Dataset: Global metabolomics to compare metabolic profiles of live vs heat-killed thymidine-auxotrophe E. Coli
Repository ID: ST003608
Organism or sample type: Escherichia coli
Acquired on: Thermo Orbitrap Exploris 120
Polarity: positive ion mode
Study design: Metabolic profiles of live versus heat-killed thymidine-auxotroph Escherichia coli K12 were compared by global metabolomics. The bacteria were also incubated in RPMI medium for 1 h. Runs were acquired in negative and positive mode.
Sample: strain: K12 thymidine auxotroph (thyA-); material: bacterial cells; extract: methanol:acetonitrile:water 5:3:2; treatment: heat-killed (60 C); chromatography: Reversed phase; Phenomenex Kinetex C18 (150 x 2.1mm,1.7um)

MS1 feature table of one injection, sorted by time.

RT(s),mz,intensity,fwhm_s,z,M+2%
54,118.528,1.4e5,3,-,-
54,101.012,3.5e4,5,-,-
54,89.008,6.6e4,38,-,-
55,111.020,8.6e5,3,-,-
55,100.014,8.4e4,61,-,-
55,81.521,7.9e5,4,-,-
55,159.969,2.7e5,6,1,-
55,158.961,9.3e5,2,-,-
55,202.078,8.3e5,2,-,-
56,112.018,3.8e5,8,-,-
56,196.045,3.8e4,13,-,-
56,149.956,3.8e4,22,-,-
56,70.013,2.8e5,13,-,-
56,119.086,1.5e5,4,-,-
57,113.964,5.0e5,6,-,-
57,128.951,1.6e5,36,-,-
57,195.993,1.5e5,12,-,-
57,170.096,6.9e4,63,-,-
57,202.078,8.2e5,2,-,-
57,201.008,3.2e5,9,1,-
58,92.522,4.5e4,31,-,-
58,158.003,2.8e5,19,-,-
58,112.520,4.3e4,7,-,-
59,81.521,7.7e5,2,-,-
59,100.510,5.1e5,2,-,-
59,186.956,4.4e5,7,-,-
59,77.999,1.3e5,3,-,-
59,173.078,3.8e4,10,-,-
59,125.986,1.6e5,13,-,-
59,153.998,3.6e4,15,-,-
59,176.013,7.8e4,61,-,-
59,143.040,5.7e4,55,-,-
60,82.022,3.8e4,26,-,-
60,99.531,2.9e5,11,-,-
60,119.086,1.6e5,12,-,-
60,112.520,4.5e4,2,-,-
61,81.521,8.4e5,5,-,-
61,182.985,6.5e5,17,-,-
61,180.990,4.6e4,62,-,-
61,94.045,2.3e5,39,-,-
